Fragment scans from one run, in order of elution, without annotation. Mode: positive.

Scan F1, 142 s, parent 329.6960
133.0348 100
110.0755 60
147.1140 40
181.0488 39
84.0868 34
328.0844 30
283.1184 28
130.0880 28
218.1475 27
263.9055 25
134.0362 23
156.0797 22
258.1437 22
185.1650 21
162.0606 21
327.1485 21
287.1600 21
128.0748 20
116.0741 20
86.1004 20
129.1092 20
328.1789 19
146.0640 19
102.0592 19
111.0615 18
84.0495 18
216.1301 17
215.1444 17
169.0710 16
266.1120 16
135.0272 16
312.1496 16
130.0512 15
150.0934 15
328.1287 15
166.0598 15

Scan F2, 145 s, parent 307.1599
137.1104 100
264.2072 63
100.0814 49
221.1638 45
266.1863 43
156.0774 41
110.0761 38
262.1901 31
146.0834 18
104.0598 16
220.1797 15
290.1888 14
158.1026 14
132.1053 14
200.1026 13
137.0233 11
133.0346 11
250.0984 10
266.1210 10
267.1093 10
130.0940 9
290.1011 9
170.0818 9
152.0694 9
204.1023 9
263.9031 8
221.1024 8
128.1129 8
249.0927 8
113.0727 7
189.0613 7
220.1220 7
159.1211 7
86.1030 7
139.0938 6
267.1405 6

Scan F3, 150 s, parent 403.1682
134.0987 100
136.0794 18
186.1189 13
110.0743 13
201.1255 12
84.0866 11
110.0314 11
135.0776 10
137.0769 10
181.0323 10
290.9509 9
280.8326 9
362.0593 9
245.0414 8
135.1023 8
195.0603 8
112.9912 8
223.0248 8
226.0796 8
130.0925 8
161.0233 8
259.0673 8
212.1288 7
232.1364 7
181.1340 7
238.0438 7
252.2076 7
146.0543 7
354.8595 7
132.0514 7
135.0551 7
209.1246 7
228.1070 7
356.9829 7
227.9851 7
168.0828 7

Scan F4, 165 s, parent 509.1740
214.0847 100
170.0610 69
144.0830 37
256.0967 29
283.1076 22
171.0627 22
184.0804 17
418.1442 17
84.0874 14
168.0855 13
197.0820 13
212.0700 12
240.1019 12
116.0722 12
110.0755 12
228.1020 12
238.0857 12
311.1010 12
181.1338 11
252.0819 11
186.0929 11
166.0651 10
216.0993 10
400.1465 10
225.1054 10
260.1003 10
255.1089 10
162.0594 10
229.0887 10
113.0332 10
265.1148 10
269.0931 9
209.0824 9
285.1307 9
372.0911 9
215.0898 9

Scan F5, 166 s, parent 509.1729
214.0873 100
170.0612 87
238.0871 18
256.0906 18
162.0567 17
210.0887 16
418.1416 15
195.1000 15
270.0808 15
259.1076 14
300.0525 12
168.0822 12
237.1327 12
400.1444 11
136.0785 11
144.0864 11
184.0752 11
287.1070 10
146.0626 10
191.0578 10
228.0663 10
491.1619 9
185.0832 9
200.1419 9
211.0931 9
226.1224 9
130.0623 9
136.1087 9
328.0809 9
215.0841 8
257.1178 8
304.0724 8
86.1023 8
185.1272 8
311.1002 8
336.1145 8

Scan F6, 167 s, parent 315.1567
134.0990 100
200.1313 20
116.0732 16
217.1569 14
135.1052 12
110.0740 11
180.0629 9
241.1151 9
162.0547 8
84.0832 8
136.0793 8
221.1014 7
225.0139 7
278.0201 7
178.0658 6
195.0299 6
199.1497 6
101.0646 6
147.0825 6
201.1074 6
195.0912 6
100.0843 5
115.0433 5
239.1062 5
124.0769 5
155.1198 5
313.1588 5
196.0777 5
226.1118 5
184.1066 5
207.1186 5
170.0833 5
182.0928 4
216.1194 4
146.0619 4
264.1017 4

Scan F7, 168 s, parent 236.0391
162.0564 100
134.0628 18
164.0694 17
199.9993 14
202.0226 14
146.0619 13
163.0623 12
210.0463 11
228.0139 11
220.0289 9
144.0470 8
233.9836 7
208.0594 7
192.0359 7
116.0527 6
147.0652 6
228.0591 6
218.0067 5
118.0691 5
174.0247 5
107.0563 5
136.0794 4
119.0529 4
215.9769 4
208.0231 4
122.0649 4
225.0329 4
223.0266 3
210.0135 3
229.0553 3
214.0349 3
187.9826 3
190.0530 3
130.0880 3
184.0369 3
203.0259 3

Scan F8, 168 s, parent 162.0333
116.0528 100
144.0463 62
134.0607 35
89.0433 28
133.0550 17
143.0396 12
145.0508 11
115.0442 7
135.0671 7
107.0544 7
105.0648 5
118.0515 5
106.0697 4
146.0585 4
80.0563 4
117.0567 3
79.0624 3
104.0428 3
117.0238 3
120.0843 2
118.0115 2
128.0237 2
77.0434 2
129.0539 2
114.0398 2
106.0459 2

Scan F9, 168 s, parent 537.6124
208.0611 100
471.0692 44
453.0581 17
162.0575 14
209.0638 13
472.0706 8
282.0281 6
454.0629 5
331.0606 3
300.0403 2

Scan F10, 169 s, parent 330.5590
162.0567 100
282.0280 60
256.0479 21
208.0603 17
300.0388 12
246.0072 12
264.0158 12
163.0600 11
238.0386 9
254.0336 6
283.0300 6
144.0462 5
220.0272 5
228.0543 4
210.0427 4
257.0489 3
190.0519 3
134.0636 3
202.0184 3
209.0627 3

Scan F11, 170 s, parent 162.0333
116.0535 100
144.0473 46
89.0440 39
134.0632 39
117.0565 12
107.0534 9
133.0539 8
145.0512 7
106.0683 5
135.0660 4
90.0469 3
146.0623 3

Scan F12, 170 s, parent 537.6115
208.0612 100
453.0586 80
162.0569 51
471.0708 31
190.0510 31
454.0629 17
282.0287 12
209.0651 12
472.0729 7
163.0610 5
191.0533 4
300.0386 4
455.0632 4

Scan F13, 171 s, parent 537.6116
208.0608 100
453.0577 77
162.0566 50
190.0503 36
471.0683 28
454.0605 14
282.0288 10
209.0650 10
472.0712 8
455.0630 5
300.0389 3
191.0521 2
163.0595 2

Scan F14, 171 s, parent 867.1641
453.0586 100
471.0705 37
454.0625 22
472.0737 9
208.0621 8
455.0631 5

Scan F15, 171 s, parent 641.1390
208.0611 100
453.0585 62
471.0691 27
190.0513 21
162.0565 18
454.0618 16
230.0426 15
209.0644 12
331.0603 5
472.0710 5
437.0846 3
455.0621 2
191.0524 2

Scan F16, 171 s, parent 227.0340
162.0567 100
144.0464 19
210.0446 16
163.0607 14
134.0620 12
116.0536 10
174.0257 8
220.0318 7
208.0282 7
192.0329 5
202.0177 5
218.0153 4
148.0408 4
145.0500 3
190.0162 3
117.0569 3
136.0781 3
184.0072 3
199.9991 3
201.0419 2
211.0453 2

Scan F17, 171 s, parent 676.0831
469.0314 100
208.0604 33
423.0252 28
162.0565 23
470.0319 18
397.0565 14
396.0319 14
424.0243 13
381.0519 12
451.0219 12
399.0597 11
190.0497 10
425.0392 10
310.1764 9
379.0360 8
398.0467 8
378.0246 8
443.0546 8
467.0359 7
441.0378 6
471.0360 6
187.1030 5
353.0641 5
400.0613 5
422.0220 5
453.0586 5
380.0378 4
466.0534 4
527.0881 4
367.1596 4
262.0066 4
393.0479 4
213.1222 4
472.1304 3
249.1216 3
216.1040 3

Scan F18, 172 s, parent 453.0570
282.0284 100
162.0566 43
256.0476 36
300.0367 26
246.0051 25
264.0155 22
283.0336 21
348.1898 17
254.0322 12
238.0379 12
202.0163 12
177.1079 11
304.1999 11
366.1938 8
257.0475 7
208.0640 7
228.0522 6
210.0490 6
409.2364 6
226.0780 5
84.0869 5
207.1151 5
86.1009 5
411.2178 5
282.1378 5
241.0815 4
260.1770 4
146.0622 4
174.0155 4
365.2276 4
175.1219 4
182.0843 4
247.0100 4
175.0421 4
161.1093 3
307.1945 3

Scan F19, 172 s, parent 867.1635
453.0576 100
471.0676 40
454.0648 23
472.0729 12
208.0594 12
455.0575 5
282.0289 4
473.0743 3
494.0872 2
300.0347 2

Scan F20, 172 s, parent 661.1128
453.0609 100
282.0254 88
471.0708 46
208.0603 26
454.0613 21
300.0382 21
264.0167 18
283.0349 16
162.0558 13
472.0736 12
190.0505 10
256.0457 6
163.0621 5
301.0403 5
129.1052 4
455.0786 4
147.0814 3
215.1421 3
230.0449 3
274.1384 3
253.1156 3
227.1329 3
282.2643 3
195.0855 3
337.0563 3
157.1329 3
588.3557 3
205.0735 3
466.5644 3
238.0557 3
242.1570 3
409.1656 3
473.0803 3
457.0472 3
224.1337 3
232.1442 3

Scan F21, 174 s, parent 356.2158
110.0752 100
162.0549 32
156.0755 20
84.0863 19
310.2158 15
356.2149 14
170.0614 12
222.0430 11
176.1035 10
134.0974 9
134.0644 9
137.0592 8
136.0761 7
284.0158 7
121.1090 7
157.0741 7
300.0151 7
228.0491 6
229.0778 6
83.0661 6
282.0221 6
111.0785 6
111.0530 6
177.0170 6
127.0900 6
97.0667 6
95.0656 6
116.0532 5
253.1456 5
319.0695 5
178.1047 5
127.0409 5
178.1211 5
209.0607 5
259.0282 5
163.0685 5

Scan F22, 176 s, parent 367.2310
179.1208 100
350.2046 40
262.1924 27
137.0741 16
308.1957 12
180.1239 11
304.2087 10
120.0814 10
178.1121 8
151.1295 8
190.0852 7
138.0676 7
130.0903 6
110.0758 6
263.1766 6
175.0866 6
208.1025 6
220.1510 6
236.1014 6
163.0848 5
202.0842 5
335.1760 5
151.0860 5
367.2315 5
351.2126 5
126.0899 5
162.0552 5
86.0998 4
263.0943 4
336.1090 4
149.0618 4
178.0798 4
242.0877 4
252.0408 4
135.0953 4
180.1017 4

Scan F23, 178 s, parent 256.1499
238.1794 100
220.1691 59
239.1815 18
221.1706 8
96.0862 5
108.0811 4
218.1521 4
107.0846 4
252.9518 3
225.0903 3
251.0704 3
202.1611 3
225.0595 3
112.1156 3
192.1796 3
91.0585 2
198.1468 2
110.0994 2
120.0854 2
93.0770 2
170.1218 2

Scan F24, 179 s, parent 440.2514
352.1526 100
107.0537 48
369.1778 46
246.1121 43
440.2527 26
423.2224 26
253.0863 25
147.0458 19
353.1537 19
121.0311 14
370.1847 14
204.1260 13
203.1198 12
204.1025 11
120.0855 10
177.0562 10
113.1122 8
129.1449 7
245.1234 7
354.1566 7
247.1138 7
254.1077 6
112.1078 6
225.0899 6
205.1361 5
100.0808 5
136.0802 5
136.0635 5
137.0794 5
154.0639 5
259.0822 5
116.0762 5
206.1331 5
84.0857 4
395.1576 4
175.0834 4

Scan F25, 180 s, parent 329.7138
132.0478 100
120.0853 86
175.1204 51
244.1080 51
271.1777 36
86.1022 23
240.1323 22
105.0636 21
133.0494 19
216.1153 14
116.0758 13
136.0794 13
155.1165 13
185.1708 12
212.1429 12
215.1438 11
313.0945 11
173.1280 11
210.1107 11
158.0961 9
110.0729 8
201.1250 8
134.0616 8
156.1185 8
187.1533 8
125.0728 8
211.1484 7
283.1077 7
200.1390 7
226.1223 7
132.0213 7
143.1177 7
176.1250 7
187.0827 7
137.0467 7
182.0846 7

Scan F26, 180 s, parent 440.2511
352.1518 100
246.1139 47
440.2491 33
369.1791 17
353.1597 16
203.1205 16
247.1152 16
253.0841 13
370.1834 12
424.2239 12
147.0473 11
348.1282 11
167.0872 11
225.0845 11
132.0472 10
173.1311 10
204.1312 9
107.0535 9
330.1161 9
265.1533 9
110.0729 9
423.2247 8
181.0743 8
205.1340 8
244.1093 8
129.1060 8
155.0821 8
138.0746 7
208.0632 7
234.1441 7
254.0824 7
265.1249 7
189.0671 7
236.1137 7
136.0754 7
292.0181 7

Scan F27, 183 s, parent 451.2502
157.1363 100
195.0679 77
240.0969 41
86.1003 40
185.1297 37
311.1334 34
329.1451 24
147.0782 22
276.1551 20
258.1433 20
147.1158 15
258.1080 15
215.1371 15
389.2344 14
175.1212 14
313.1884 13
312.1202 12
102.0601 11
129.1059 11
213.1266 10
391.1364 10
116.0744 10
442.2305 9
259.1181 9
313.1391 9
240.1348 9
279.1357 9
271.0764 8
425.1988 8
130.0898 8
341.1776 8
431.1811 8
123.0552 7
136.0773 7
449.2181 7
141.0701 7

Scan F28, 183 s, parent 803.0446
184.0734 100
299.1241 55
331.1460 38
289.1412 32
204.0901 14
300.1253 11
313.1367 10
221.0967 9
496.2059 8
541.2157 8
595.2352 7
251.1255 7
294.1143 7
287.1689 7
432.1649 7
629.1982 7
207.0727 6
276.1262 6
387.1033 6
456.2024 6
463.2275 6
519.2070 6
501.0256 6
799.2887 6
186.0777 6
553.2323 6
178.1073 6
134.0586 6
140.0791 6
361.1997 6
212.1075 6
488.1829 6
692.6649 6
791.3988 6
452.1255 5
666.3066 5

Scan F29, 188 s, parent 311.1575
136.0415 100
108.0504 19
146.0676 18
137.0467 13
162.0557 10
164.0732 9
238.0385 9
170.0104 8
86.1035 7
153.0668 7
142.0670 7
170.0927 7
187.0426 6
163.0902 6
91.0566 6
158.0495 6
177.1034 6
175.0394 6
237.0114 6
94.0703 6
276.9200 5
121.0343 5
236.8758 5
178.0852 5
267.0347 5
227.0520 5
220.0568 5
255.0974 5
204.0156 5
84.0868 5
263.0609 5
96.0498 5
127.0218 5
159.1229 5
177.0553 5
223.0059 5

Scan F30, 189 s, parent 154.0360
128.0539 100
146.0628 55
130.0719 14
145.0578 14
117.0621 12
132.0468 9
118.0703 9
146.0418 6
119.0557 6
129.0494 6
105.0706 5
127.9596 5

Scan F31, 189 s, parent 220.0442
146.0635 100
184.0075 23
128.0543 20
162.0623 14
202.0190 12
192.0689 9
147.0660 8
188.9749 8
144.0456 7
187.0273 6
165.0347 5
118.0714 5
169.0778 5
132.0433 5
127.0322 5
172.1126 5
149.0977 5
204.0264 5
204.0761 5
133.0791 4
195.0863 4
194.0510 4
212.0814 4
120.0151 4

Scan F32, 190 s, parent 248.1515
225.0907 100
155.1198 56
112.1167 25
226.0941 18
210.0680 18
113.0747 16
131.0524 13
107.0535 10
182.0733 9
119.0529 8
120.0606 8
91.0594 8
179.0866 8
84.0864 7
207.0808 6
156.1226 6
197.0979 6
211.0718 6
178.0799 4
129.1417 4
229.2006 4
104.0665 4
103.0581 4
146.0375 4
197.1296 4
154.0798 4
197.0618 3
101.0760 3
163.0410 3
212.1754 3
147.0475 3
132.0586 2
208.0864 2
135.0475 2
110.1006 2
141.0728 2

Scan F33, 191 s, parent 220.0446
146.0621 100
128.0524 39
184.0070 18
147.0668 16
202.0186 13
132.0457 10
118.0686 7
186.0244 6
210.0263 6
210.0458 4
133.0585 4
130.0673 4
199.9837 4
156.0155 4
129.0536 3
174.0217 3
117.0614 3
120.0747 3
149.0801 3
115.0647 3
174.0568 3
217.9901 3
134.0686 2
124.0746 2
176.0617 2
176.0391 2
142.0231 2
84.0893 2
194.0490 2
120.0906 2
107.0537 2
160.0796 2

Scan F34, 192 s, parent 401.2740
146.0623 100
266.0328 53
240.0545 14
230.0139 13
238.0398 13
248.0223 12
174.0561 11
147.0664 10
195.1517 9
192.0652 9
213.1564 8
267.0334 8
214.0500 7
284.0398 6
128.0509 6
86.1022 5
204.0329 5
222.0421 5
220.0253 5
167.1545 4
100.0798 4
202.0187 4
168.1398 4
162.0592 3
132.0491 3
130.0712 3
182.1531 3
189.1228 3
175.0676 3
268.0303 2

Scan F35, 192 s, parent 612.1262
266.0324 100
421.0683 82
439.0783 26
422.0721 19
284.0422 18
248.0227 14
267.0360 10
230.0130 7
146.0624 6
440.0851 5
192.0666 4
423.0772 3
285.0474 3
249.0245 2
240.0531 2
268.0381 2

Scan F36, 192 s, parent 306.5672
146.0622 100
266.0326 55
238.0386 27
240.0548 18
248.0234 11
147.0641 10
220.0275 10
230.0129 10
222.0439 8
284.0451 8
174.0570 6
267.0369 6
128.0535 4
202.0171 4
184.0071 3
204.0345 3
192.0666 3
186.0243 2
249.0277 2
256.0543 2

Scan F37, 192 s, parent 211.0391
146.0622 100
128.0516 40
184.0074 16
202.0176 13
132.0467 8
147.0654 8
129.0537 7
186.0248 6
187.0281 4
120.0815 4
185.0107 4
91.0591 4
117.0622 3
130.0647 3
169.0759 3
148.0670 3
192.0333 3
204.0372 2
118.0699 2
156.0673 2
105.0574 2

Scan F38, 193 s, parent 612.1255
421.0682 100
266.0336 100
439.0794 28
422.0696 25
284.0450 17
230.0139 14
248.0233 12
136.0767 10
423.0772 9
147.1133 8
267.0372 8
242.1376 8
146.0623 8
214.1595 7
227.1743 7
174.0561 6
192.0638 6
421.0023 6
116.0771 6
187.1491 5
440.0696 5
177.0552 5
230.0838 5
187.0744 5
356.0925 5
440.1131 5
268.0398 5
279.1353 5
201.0893 4
214.0526 4
299.1144 4
214.1238 4
211.1421 4
208.0668 4
435.2366 4
391.1409 4

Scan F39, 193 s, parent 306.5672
146.0631 100
266.0337 68
238.0382 22
240.0570 17
248.0276 16
147.0685 12
134.0645 10
130.0701 8
174.0576 8
179.1571 8
84.0852 7
284.0465 7
267.0335 6
222.0509 6
213.0997 6
230.0165 5
236.0462 4
231.0117 4
128.0517 4
293.0775 4
219.0224 4
258.0740 4
131.0746 4
209.0370 4
197.1366 4
239.0452 4
285.0414 4
84.0488 3
137.0700 3
184.0163 3
219.9919 3
195.0883 3
264.0716 3
110.0758 3
205.1166 3
91.0596 3

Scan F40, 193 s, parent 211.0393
146.0642 100
128.0514 65
202.0179 27
129.0437 14
147.0630 11
106.9701 10
183.9982 10
186.0228 9
84.9674 9
118.0654 9
189.0461 9
156.0795 7
164.0722 7
130.9096 7
92.0645 7
148.0762 7
153.0094 7
163.0677 6
91.0624 6
176.9802 6
122.9509 6
146.0341 6

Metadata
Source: Mus musculus
Instrument: maXis 4G
Preparation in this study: Samples extracted with methanol-water (7:3) with sulfadimethoxine internal standard; reverse phase C18 LC-MS on a maXis qTOF, positive electrospray.
Sample: time: time point 1; treatment: phenylalanocholic, leucocholic and tyrosocholic acid gavage; material: feces; extract: methanol-water (7:3)
Study: Bile acids gavage experiment
Tags: bile acids, mice
MassIVE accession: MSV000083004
